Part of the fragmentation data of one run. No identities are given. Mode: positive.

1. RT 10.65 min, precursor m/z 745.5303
{"MZ": [157.061, 169.044, 197.080, 198.083, 213.071, 226.953, 228.092, 228.147, 241.118, 260.088, 285.130, 286.130, 288.170, 334.817, 336.155, 343.226, 345.238, 369.221, 387.249, 431.275, 433.214, 447.270, 503.302, 504.302, 517.312, 531.332, 532.341, 573.376, 643.404, 658.416, 709.374, 710.377, 715.207, 727.504, 728.513, 745.520],
 "rel_int": [6, 9, 9, 11, 9, 9, 14, 12, 6, 6, 18, 8, 6, 7, 6, 10, 7, 9, 9, 13, 9, 15, 25, 15, 8, 12, 11, 10, 8, 7, 28, 8, 6, 6, 7, 100]}

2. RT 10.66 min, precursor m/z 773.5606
{"MZ": [79.949, 141.055, 154.059, 158.961, 190.817, 226.952, 300.905, 301.181, 322.888, 323.159, 362.931, 387.257, 389.245, 404.908, 415.804, 430.913, 452.817, 494.561, 498.917, 551.376, 562.336, 566.891, 576.349, 615.378, 634.355, 634.866, 640.948, 645.392, 646.401, 673.420, 713.463, 769.516, 769.627, 770.579, 771.535, 773.553],
 "rel_int": [4, 3, 3, 10, 3, 17, 3, 3, 4, 3, 10, 6, 3, 3, 3, 6, 4, 4, 3, 3, 3, 5, 3, 3, 3, 8, 3, 26, 8, 9, 3, 4, 4, 3, 10, 100]}

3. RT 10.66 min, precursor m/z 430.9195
{"MZ": [158.962, 184.889, 226.951, 227.953, 227.978, 228.953, 264.186, 294.966, 296.987, 314.158, 317.209, 343.245, 362.925, 387.128, 428.223, 428.318, 428.684, 428.725, 428.985, 429.076, 429.318, 429.381],
 "rel_int": [11, 6, 100, 7, 9, 6, 6, 11, 6, 6, 9, 7, 5, 7, 14, 7, 6, 7, 6, 6, 11, 9]}

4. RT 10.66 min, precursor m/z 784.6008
{"MZ": [94.903, 145.961, 158.964, 169.047, 179.184, 217.918, 226.951, 228.144, 269.158, 278.228, 285.126, 307.263, 307.890, 308.271, 315.199, 329.153, 333.199, 336.944, 359.213, 362.920, 390.279, 425.227, 447.905, 475.307, 504.118, 515.882, 547.317, 565.128, 575.391, 647.413, 659.413, 660.413, 755.543, 771.536, 772.535, 784.595],
 "rel_int": [3, 3, 3, 2, 2, 3, 5, 3, 2, 3, 4, 6, 2, 4, 3, 8, 4, 2, 3, 4, 3, 3, 2, 5, 2, 3, 7, 3, 3, 2, 100, 10, 3, 5, 3, 6]}

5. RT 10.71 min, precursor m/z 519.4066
{"MZ": [91.053, 109.024, 135.102, 175.147, 181.946, 184.889, 215.191, 229.217, 242.278, 244.099, 269.305, 270.335, 271.153, 279.228, 293.215, 320.863, 330.266, 331.005, 354.383, 358.365, 365.292, 385.016, 385.184, 388.676, 396.812, 399.373, 403.815, 422.796, 433.389, 441.284, 451.382, 471.433, 516.335, 516.417, 517.364, 517.454],
 "rel_int": [44, 30, 35, 39, 37, 32, 31, 31, 33, 30, 34, 32, 43, 32, 32, 35, 30, 30, 41, 31, 31, 32, 31, 40, 32, 44, 33, 32, 44, 32, 31, 33, 44, 34, 100, 58]}

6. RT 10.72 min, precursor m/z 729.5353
{"MZ": [200.161, 219.100, 226.948, 243.118, 249.917, 252.878, 285.222, 294.942, 311.188, 320.865, 385.247, 388.850, 395.347, 422.914, 433.278, 454.838, 456.839, 458.837, 528.881, 528.964, 565.487, 580.923, 589.473, 592.836, 602.380, 660.809, 680.342, 685.475, 686.453, 698.993, 725.526, 725.664, 727.455, 727.472, 727.509, 728.000],
 "rel_int": [36, 27, 59, 28, 34, 51, 42, 37, 30, 100, 29, 28, 33, 30, 39, 33, 39, 34, 30, 32, 28, 28, 29, 30, 41, 32, 29, 31, 47, 37, 36, 36, 50, 77, 55, 64]}

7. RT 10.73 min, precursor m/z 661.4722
{"MZ": [116.997, 159.119, 162.100, 174.151, 184.886, 223.163, 226.161, 226.953, 232.104, 243.122, 252.882, 269.054, 288.928, 309.219, 320.862, 380.171, 388.848, 414.276, 422.879, 456.833, 457.837, 495.294, 524.841, 535.326, 556.440, 579.247, 592.401, 621.327, 642.537, 646.852, 657.483, 658.484, 659.471, 659.537, 659.628, 661.464],
 "rel_int": [4, 3, 3, 4, 6, 3, 5, 4, 4, 3, 7, 3, 4, 3, 9, 4, 3, 3, 4, 4, 7, 3, 6, 3, 3, 3, 4, 3, 4, 4, 4, 3, 6, 3, 3, 100]}

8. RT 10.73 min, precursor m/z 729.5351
{"MZ": [156.921, 175.090, 184.885, 226.950, 235.140, 241.106, 242.074, 243.932, 252.871, 260.140, 281.170, 339.297, 347.261, 352.804, 388.850, 427.273, 430.918, 431.909, 449.259, 491.430, 493.095, 493.303, 496.064, 566.895, 601.369, 616.406, 630.417, 657.447, 660.497, 686.438, 688.429, 702.867, 715.435, 727.451, 727.510, 729.527],
 "rel_int": [7, 6, 10, 14, 5, 7, 6, 5, 8, 6, 7, 6, 6, 6, 7, 6, 10, 6, 6, 5, 6, 6, 6, 6, 10, 6, 6, 6, 7, 6, 6, 6, 6, 7, 14, 100]}

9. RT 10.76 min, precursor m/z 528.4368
{"MZ": [123.062, 143.114, 158.964, 187.042, 187.152, 188.102, 226.954, 235.134, 259.057, 301.179, 301.220, 303.147, 306.833, 319.230, 320.879, 326.356, 326.892, 362.935, 388.850, 390.862, 395.342, 428.854, 457.884, 466.548, 468.949, 471.353, 489.470, 493.343, 508.472, 521.859, 525.282, 525.417, 526.504, 526.566, 526.813, 528.430],
 "rel_int": [12, 11, 13, 12, 11, 12, 31, 14, 15, 15, 16, 12, 17, 19, 11, 17, 12, 12, 16, 13, 16, 11, 11, 14, 14, 11, 14, 12, 11, 13, 20, 13, 20, 13, 24, 100]}

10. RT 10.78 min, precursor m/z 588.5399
{"MZ": [151.115, 184.891, 226.954, 252.873, 270.241, 273.071, 284.974, 319.326, 321.181, 351.725, 385.166, 388.321, 388.856, 398.837, 421.236, 447.225, 456.828, 467.313, 472.905, 480.172, 492.402, 504.075, 523.989, 554.344, 555.380, 558.366, 558.409, 562.050, 585.406, 585.470, 586.300, 586.371, 586.421, 586.491, 586.980, 588.534],
 "rel_int": [8, 7, 9, 7, 14, 9, 7, 11, 7, 8, 7, 24, 6, 8, 8, 7, 8, 8, 7, 9, 13, 10, 7, 9, 8, 10, 8, 7, 16, 7, 7, 9, 8, 6, 7, 100]}

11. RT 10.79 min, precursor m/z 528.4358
{"MZ": [115.112, 158.964, 184.890, 185.881, 226.953, 259.124, 269.293, 270.234, 274.118, 281.197, 285.815, 319.259, 320.866, 323.207, 326.305, 362.923, 388.842, 389.859, 483.378, 486.103, 492.499, 498.315, 508.481, 525.291, 525.364, 525.602, 525.876, 526.456, 528.436],
 "rel_int": [26, 71, 22, 27, 100, 21, 28, 31, 25, 29, 23, 22, 22, 29, 21, 24, 29, 23, 24, 21, 21, 31, 21, 30, 21, 46, 33, 21, 91]}

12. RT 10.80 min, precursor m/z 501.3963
{"MZ": [153.914, 158.963, 161.122, 163.111, 184.886, 201.083, 226.952, 227.964, 249.122, 252.876, 294.947, 301.186, 320.862, 321.877, 362.930, 375.248, 388.348, 388.855, 412.804, 430.906, 431.360, 433.416, 461.313, 471.361, 498.328, 498.400, 498.595, 499.288, 499.362, 501.391],
 "rel_int": [8, 11, 8, 8, 24, 8, 84, 8, 9, 8, 16, 8, 23, 6, 33, 18, 8, 20, 9, 9, 7, 7, 7, 9, 13, 11, 11, 9, 5, 100]}

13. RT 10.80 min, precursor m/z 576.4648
{"MZ": [147.120, 157.090, 164.928, 201.097, 202.899, 224.987, 226.956, 240.257, 264.822, 277.178, 279.192, 279.232, 283.877, 287.122, 298.274, 299.279, 300.278, 301.208, 306.892, 346.787, 353.834, 371.164, 381.329, 393.203, 409.225, 439.149, 452.425, 453.128, 461.361, 511.285, 552.322, 558.423, 573.398, 574.524, 574.903, 576.461],
 "rel_int": [9, 9, 10, 7, 8, 7, 9, 9, 7, 7, 7, 7, 7, 8, 100, 12, 8, 7, 12, 7, 6, 7, 9, 7, 7, 8, 6, 7, 7, 7, 7, 6, 11, 10, 9, 54]}

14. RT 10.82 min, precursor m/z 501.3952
{"MZ": [144.920, 148.073, 158.963, 176.973, 184.892, 222.116, 226.951, 227.958, 228.956, 249.113, 275.124, 294.941, 297.214, 298.034, 315.798, 319.220, 320.862, 349.170, 353.168, 362.193, 362.929, 363.937, 364.944, 375.244, 376.259, 388.852, 423.756, 430.907, 437.232, 466.337, 498.315, 498.582, 499.360, 501.391],
 "rel_int": [10, 9, 6, 8, 24, 11, 100, 11, 12, 6, 9, 11, 9, 8, 11, 9, 13, 7, 8, 8, 34, 7, 8, 6, 9, 5, 8, 13, 6, 11, 9, 7, 19, 90]}

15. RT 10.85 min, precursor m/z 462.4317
{"MZ": [122.057, 158.964, 226.956, 271.317, 285.958, 294.932, 350.807, 377.866, 419.329, 430.906, 442.439, 460.283, 460.313, 460.787, 462.427],
 "rel_int": [8, 15, 27, 8, 7, 7, 7, 9, 8, 5, 8, 8, 9, 8, 100]}

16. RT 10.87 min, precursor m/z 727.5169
{"MZ": [158.962, 178.131, 184.896, 217.944, 221.111, 226.952, 237.111, 252.875, 270.240, 291.263, 293.161, 312.907, 320.859, 336.922, 363.241, 388.845, 421.896, 485.295, 492.396, 514.388, 524.832, 533.436, 593.301, 593.413, 593.815, 616.445, 641.956, 679.310, 683.414, 685.434, 686.424, 693.397, 697.164, 723.498, 725.327, 727.511],
 "rel_int": [5, 4, 6, 4, 4, 9, 5, 5, 5, 4, 5, 4, 8, 4, 4, 5, 5, 4, 5, 4, 6, 6, 4, 5, 4, 4, 5, 4, 5, 5, 7, 4, 6, 5, 6, 100]}

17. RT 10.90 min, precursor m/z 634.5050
{"MZ": [158.962, 184.890, 187.791, 200.173, 223.214, 226.952, 227.958, 228.953, 233.182, 272.194, 294.941, 295.206, 298.274, 311.298, 326.307, 327.309, 340.233, 362.926, 375.249, 430.916, 431.911, 487.324, 495.418, 498.899, 499.915, 501.344, 505.370, 534.353, 567.910, 590.219, 590.476, 599.407, 600.386, 631.127, 632.451, 634.502],
 "rel_int": [36, 13, 11, 10, 9, 100, 11, 10, 15, 11, 30, 10, 56, 11, 22, 18, 9, 74, 10, 77, 10, 10, 9, 38, 11, 10, 11, 11, 15, 11, 10, 10, 11, 10, 28, 100]}

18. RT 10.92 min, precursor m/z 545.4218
{"MZ": [129.985, 133.102, 149.123, 155.960, 178.993, 184.888, 226.954, 232.138, 238.131, 242.905, 242.936, 293.136, 299.310, 343.136, 347.184, 375.205, 376.279, 385.237, 406.955, 419.258, 419.283, 420.290, 435.350, 449.324, 479.084, 480.522, 509.470, 511.309, 515.290, 529.384, 542.445, 542.508, 543.388, 543.475, 543.552, 545.418],
 "rel_int": [5, 7, 5, 5, 5, 6, 9, 8, 4, 6, 5, 10, 5, 4, 5, 5, 4, 4, 5, 5, 14, 5, 5, 5, 4, 5, 4, 5, 5, 5, 9, 5, 5, 7, 5, 100]}

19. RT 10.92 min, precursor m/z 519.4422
{"MZ": [158.964, 216.918, 219.207, 222.128, 227.199, 229.213, 229.770, 244.848, 253.796, 254.250, 270.284, 270.314, 298.239, 318.275, 352.324, 362.917, 385.183, 399.029, 420.310, 441.299, 452.415, 453.171, 453.414, 455.321, 460.286, 460.392, 497.486, 516.369, 516.411, 517.252, 517.355, 517.387, 519.439],
 "rel_int": [13, 12, 12, 13, 36, 14, 11, 14, 11, 13, 15, 31, 13, 17, 14, 11, 27, 13, 10, 11, 30, 11, 17, 12, 12, 12, 11, 19, 25, 11, 25, 13, 100]}

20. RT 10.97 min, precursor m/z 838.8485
{"MZ": [133.966, 158.962, 158.989, 226.950, 227.951, 229.980, 283.139, 294.939, 358.931, 362.925, 419.277, 430.915, 450.229, 460.800, 467.247, 491.346, 492.450, 496.583, 498.901, 505.854, 557.050, 566.895, 567.887, 599.357, 619.409, 634.877, 635.864, 636.859, 702.861, 704.857, 766.499, 770.850, 774.603, 835.580, 836.441, 836.586],
 "rel_int": [9, 11, 9, 100, 8, 9, 8, 8, 9, 24, 8, 40, 8, 8, 8, 8, 8, 8, 25, 8, 8, 35, 9, 8, 8, 28, 8, 8, 20, 8, 11, 14, 8, 13, 8, 13]}

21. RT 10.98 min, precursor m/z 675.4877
{"MZ": [123.086, 165.129, 167.993, 206.097, 216.929, 235.133, 268.849, 304.228, 313.179, 327.269, 336.933, 340.352, 341.297, 362.930, 371.166, 392.425, 392.858, 401.149, 404.922, 415.244, 432.906, 474.922, 478.429, 495.351, 511.288, 540.881, 541.005, 557.068, 588.363, 624.749, 640.437, 640.949, 641.439, 642.440, 672.485, 673.469],
 "rel_int": [32, 37, 33, 34, 36, 29, 35, 34, 29, 31, 30, 30, 32, 60, 35, 32, 29, 33, 33, 29, 41, 30, 38, 34, 34, 30, 29, 32, 38, 31, 72, 100, 65, 31, 31, 54]}

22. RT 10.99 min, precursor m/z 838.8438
{"MZ": [158.967, 200.957, 226.953, 227.955, 242.921, 291.196, 294.942, 298.945, 343.132, 362.928, 363.933, 368.190, 369.218, 374.074, 379.195, 400.800, 430.911, 451.346, 452.514, 494.565, 497.352, 499.720, 519.381, 566.885, 567.826, 607.483, 608.882, 625.806, 634.875, 693.468, 702.872, 703.889, 704.458, 743.558, 761.595, 770.852],
 "rel_int": [18, 10, 100, 8, 8, 10, 16, 9, 8, 20, 9, 9, 8, 9, 12, 8, 29, 9, 8, 14, 8, 8, 9, 29, 9, 8, 8, 8, 20, 10, 23, 8, 11, 10, 8, 12]}

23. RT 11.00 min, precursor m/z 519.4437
{"MZ": [135.059, 152.073, 178.195, 182.928, 216.920, 224.107, 226.955, 227.202, 228.208, 228.959, 263.083, 270.313, 278.183, 298.237, 311.917, 320.223, 336.365, 390.257, 420.824, 427.286, 439.799, 454.319, 481.346, 482.290, 503.366, 516.419, 517.211, 517.370, 517.421, 517.455, 517.546, 519.442],
 "rel_int": [16, 20, 12, 15, 14, 18, 16, 25, 18, 14, 18, 38, 13, 13, 15, 18, 14, 15, 12, 14, 14, 12, 15, 15, 15, 36, 13, 26, 40, 19, 13, 100]}

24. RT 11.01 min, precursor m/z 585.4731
{"MZ": [107.968, 136.057, 215.107, 217.085, 226.952, 242.936, 252.881, 254.288, 258.078, 294.926, 339.280, 353.826, 396.465, 405.126, 438.402, 447.903, 449.906, 454.501, 502.388, 519.463, 520.393, 523.575, 524.258, 526.891, 531.235, 535.739, 537.514, 544.382, 571.878, 582.401, 582.512, 582.915, 583.402, 583.457, 583.592, 585.471],
 "rel_int": [4, 3, 4, 4, 6, 3, 4, 3, 3, 3, 4, 3, 3, 3, 3, 4, 3, 4, 3, 3, 6, 4, 3, 3, 4, 4, 3, 3, 4, 5, 4, 6, 3, 5, 6, 100]}

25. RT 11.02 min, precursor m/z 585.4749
{"MZ": [94.065, 158.967, 226.949, 227.198, 229.092, 235.171, 235.210, 242.934, 303.189, 317.934, 329.155, 354.841, 362.915, 385.202, 388.854, 400.302, 423.858, 428.249, 439.348, 441.349, 447.916, 472.767, 488.485, 492.478, 516.459, 518.297, 519.480, 520.396, 538.543, 553.408, 553.871, 582.399, 582.521, 582.902, 583.401, 585.472],
 "rel_int": [2, 4, 3, 2, 2, 2, 2, 2, 2, 2, 2, 2, 2, 2, 2, 2, 2, 2, 2, 2, 2, 2, 2, 2, 2, 2, 2, 5, 2, 2, 2, 3, 3, 4, 4, 100]}

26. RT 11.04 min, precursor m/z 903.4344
{"MZ": [158.964, 159.147, 226.952, 330.192, 351.755, 362.928, 378.815, 379.912, 430.916, 465.216, 466.533, 498.899, 523.602, 566.885, 605.282, 626.881, 633.074, 634.703, 634.882, 689.396, 702.870, 732.044, 768.761, 770.423, 770.851, 792.765, 838.825, 856.306, 879.757, 882.445, 885.900, 887.518, 901.319, 901.576, 901.639, 903.429],
 "rel_int": [1, 1, 6, 1, 1, 2, 1, 1, 3, 1, 1, 1, 1, 1, 1, 1, 1, 1, 3, 1, 3, 1, 1, 1, 2, 1, 1, 1, 1, 1, 1, 1, 1, 1, 1, 100]}

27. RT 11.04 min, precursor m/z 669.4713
{"MZ": [121.061, 226.953, 227.156, 227.201, 227.953, 228.956, 233.179, 329.010, 329.249, 347.246, 362.933, 377.271, 397.229, 413.261, 430.912, 464.341, 521.464, 534.440, 538.385, 549.907, 571.368, 572.410, 575.013, 605.262, 610.089, 614.541, 639.454, 650.248, 666.428, 666.479, 666.664, 666.992, 667.433, 667.565, 667.898, 669.467],
 "rel_int": [5, 15, 5, 4, 4, 5, 5, 4, 4, 4, 13, 5, 4, 4, 12, 4, 4, 4, 4, 4, 4, 4, 4, 4, 5, 4, 4, 5, 10, 8, 4, 14, 7, 4, 4, 100]}

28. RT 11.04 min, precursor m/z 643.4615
{"MZ": [122.103, 158.967, 174.937, 189.905, 226.948, 284.239, 286.138, 296.110, 305.017, 313.169, 336.937, 345.254, 347.109, 372.166, 375.256, 388.842, 446.854, 478.782, 507.145, 507.472, 520.592, 527.155, 574.001, 587.472, 609.849, 612.412, 613.890, 639.972, 640.442, 640.879, 640.946, 641.343, 641.448, 641.581, 641.932, 643.454],
 "rel_int": [6, 6, 5, 6, 6, 5, 5, 5, 6, 5, 5, 6, 5, 5, 5, 5, 6, 6, 11, 10, 6, 5, 5, 6, 5, 7, 5, 6, 32, 9, 33, 5, 10, 5, 4, 100]}

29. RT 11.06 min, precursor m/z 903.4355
{"MZ": [158.964, 226.953, 227.954, 232.920, 294.942, 295.941, 355.163, 362.929, 409.365, 409.655, 417.189, 430.911, 438.388, 438.506, 457.385, 480.537, 494.569, 495.567, 498.896, 549.304, 556.233, 566.895, 576.974, 599.654, 631.522, 634.873, 685.122, 702.870, 757.542, 770.847, 774.962, 797.634, 820.062, 900.677, 901.618, 903.426],
 "rel_int": [4, 11, 2, 1, 1, 1, 1, 4, 1, 1, 1, 3, 1, 2, 1, 1, 3, 2, 3, 1, 1, 3, 1, 1, 1, 5, 1, 1, 1, 4, 1, 1, 1, 1, 1, 100]}

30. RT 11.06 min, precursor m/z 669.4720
{"MZ": [173.159, 190.121, 226.949, 233.169, 251.196, 264.932, 272.190, 280.270, 292.204, 294.933, 301.285, 327.114, 362.926, 413.183, 413.219, 414.247, 418.987, 430.911, 454.495, 466.211, 472.441, 498.296, 498.898, 520.368, 556.350, 592.488, 607.407, 621.408, 626.063, 639.287, 658.483, 666.984, 667.404, 667.475, 667.488, 669.463],
 "rel_int": [3, 3, 18, 3, 3, 3, 3, 3, 4, 3, 3, 3, 8, 3, 3, 3, 3, 9, 3, 3, 4, 3, 3, 3, 3, 3, 4, 3, 3, 4, 3, 4, 5, 5, 5, 100]}

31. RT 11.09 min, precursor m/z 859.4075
{"MZ": [149.096, 158.962, 162.062, 226.950, 228.961, 242.929, 294.945, 305.131, 362.924, 371.180, 381.208, 381.896, 397.320, 420.886, 430.921, 446.887, 451.230, 477.362, 494.564, 495.579, 499.260, 515.319, 571.457, 634.861, 651.871, 652.888, 660.409, 700.573, 718.073, 723.967, 726.604, 728.798, 733.491, 782.448, 857.567, 859.401],
 "rel_int": [2, 5, 2, 7, 2, 2, 2, 3, 6, 2, 2, 2, 2, 2, 2, 3, 2, 3, 3, 3, 2, 2, 3, 2, 2, 3, 2, 3, 2, 3, 2, 3, 2, 2, 2, 100]}

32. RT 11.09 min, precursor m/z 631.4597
{"MZ": [158.963, 173.159, 183.962, 185.127, 193.079, 206.140, 226.952, 243.177, 245.223, 248.193, 252.155, 254.177, 272.220, 277.183, 294.943, 298.270, 299.281, 307.290, 315.765, 362.928, 363.930, 417.660, 420.896, 430.842, 430.910, 503.444, 521.481, 541.394, 542.427, 566.874, 598.392, 628.405, 628.502, 629.396, 629.502, 631.451],
 "rel_int": [15, 10, 9, 10, 9, 11, 74, 9, 8, 8, 9, 9, 8, 9, 15, 10, 9, 8, 8, 60, 8, 10, 7, 8, 36, 11, 8, 9, 8, 8, 8, 8, 8, 17, 10, 100]}

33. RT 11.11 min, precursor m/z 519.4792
{"MZ": [182.890, 184.889, 207.193, 253.168, 268.852, 270.319, 271.323, 293.928, 303.770, 321.213, 326.147, 385.171, 385.388, 409.373, 419.391, 449.904, 455.323, 477.302, 477.332, 478.333, 480.512, 481.297, 496.822, 507.278, 516.323, 516.373, 517.231, 517.362, 517.454, 519.478],
 "rel_int": [9, 8, 7, 9, 8, 17, 6, 8, 8, 7, 7, 8, 8, 8, 7, 6, 7, 7, 7, 7, 7, 7, 7, 7, 7, 12, 7, 12, 14, 100]}

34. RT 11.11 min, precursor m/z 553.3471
{"MZ": [122.013, 130.159, 146.120, 158.969, 230.929, 240.263, 242.923, 243.938, 248.234, 253.190, 254.287, 284.819, 292.133, 311.308, 352.898, 353.837, 385.161, 441.216, 442.222, 443.227, 474.407, 491.382, 492.534, 495.187, 497.280, 498.283, 499.280, 505.389, 511.194, 520.831, 550.413, 550.623, 550.709, 551.045, 551.362, 551.420],
 "rel_int": [3, 3, 3, 4, 3, 5, 3, 3, 3, 4, 4, 3, 4, 4, 3, 3, 3, 21, 14, 3, 3, 6, 3, 4, 100, 30, 7, 3, 5, 3, 5, 5, 5, 4, 5, 5]}

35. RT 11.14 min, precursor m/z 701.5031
{"MZ": [132.987, 156.988, 158.964, 163.110, 191.104, 226.951, 227.957, 294.990, 337.163, 341.135, 349.187, 362.927, 430.914, 431.934, 432.917, 437.193, 437.297, 494.558, 494.929, 496.094, 498.906, 529.300, 540.422, 559.946, 566.878, 586.347, 635.495, 654.434, 669.959, 670.458, 684.491, 698.483, 698.977, 699.484, 699.983, 701.495],
 "rel_int": [5, 5, 13, 6, 6, 63, 5, 6, 6, 6, 6, 17, 44, 6, 8, 6, 6, 6, 6, 6, 18, 5, 6, 7, 17, 6, 8, 5, 13, 6, 6, 9, 18, 6, 6, 100]}

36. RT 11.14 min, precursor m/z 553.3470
{"MZ": [122.092, 132.027, 148.940, 159.966, 212.975, 226.077, 226.256, 263.259, 269.299, 274.846, 333.021, 378.374, 385.160, 386.165, 441.214, 442.221, 464.512, 468.529, 475.447, 497.275, 498.280, 499.288, 508.547, 515.242, 515.409, 521.435, 523.473, 532.512, 549.429, 549.822, 550.411, 550.638, 551.358, 551.416, 551.461, 551.629],
 "rel_int": [8, 11, 8, 9, 10, 7, 9, 10, 9, 10, 8, 7, 9, 9, 28, 7, 7, 9, 7, 100, 24, 19, 10, 9, 8, 8, 7, 7, 8, 9, 7, 16, 13, 9, 11, 12]}

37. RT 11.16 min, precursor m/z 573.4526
{"MZ": [135.047, 139.112, 216.917, 222.905, 226.950, 230.168, 276.158, 288.147, 301.178, 305.204, 320.244, 352.883, 362.927, 363.166, 373.158, 383.321, 397.364, 412.324, 432.906, 433.291, 439.150, 468.293, 474.320, 487.332, 508.458, 511.412, 512.437, 540.848, 542.330, 551.479, 570.716, 570.856, 571.058, 571.305, 571.372, 571.440],
 "rel_int": [34, 41, 33, 35, 49, 45, 33, 42, 40, 33, 59, 34, 34, 75, 44, 33, 44, 34, 37, 35, 35, 39, 33, 44, 40, 58, 58, 37, 51, 42, 35, 38, 35, 33, 35, 100]}

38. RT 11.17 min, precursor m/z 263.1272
{"MZ": [188.118, 219.148, 229.846, 233.978, 261.024, 261.101, 261.132, 263.128],
 "rel_int": [10, 8, 5, 7, 5, 6, 100, 52]}

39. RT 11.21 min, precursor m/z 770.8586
{"MZ": [96.965, 105.068, 158.966, 173.120, 226.952, 227.955, 255.144, 259.117, 277.144, 288.995, 291.895, 292.167, 301.164, 318.189, 346.145, 353.238, 361.968, 362.929, 363.930, 403.220, 423.312, 430.913, 431.933, 434.331, 466.216, 498.902, 566.888, 598.510, 625.396, 634.884, 699.479, 702.413, 703.854, 760.731, 767.516, 767.602],
 "rel_int": [7, 7, 15, 7, 100, 7, 7, 7, 8, 8, 7, 9, 7, 7, 7, 8, 9, 16, 10, 7, 7, 26, 9, 7, 8, 55, 19, 8, 7, 12, 7, 7, 7, 7, 14, 7]}

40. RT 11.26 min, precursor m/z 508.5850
{"MZ": [184.133, 221.114, 226.951, 248.237, 254.281, 256.297, 267.164, 284.296, 327.230, 331.223, 371.167, 372.190, 378.378, 439.150, 441.256, 451.511, 469.326, 472.117, 474.828, 485.347, 493.454, 503.861, 505.336, 505.449, 506.455, 506.567, 508.579],
 "rel_int": [6, 6, 16, 7, 6, 7, 7, 7, 7, 6, 6, 7, 9, 5, 7, 6, 7, 6, 9, 6, 6, 7, 6, 8, 6, 6, 100]}

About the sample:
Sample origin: Cyanobacteria
MS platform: maXis
Preparation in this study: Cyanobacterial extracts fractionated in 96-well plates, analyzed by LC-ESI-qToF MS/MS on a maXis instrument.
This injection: method: LC-ESI-qToF MS/MS, maXis
Project: Cyanobacteria
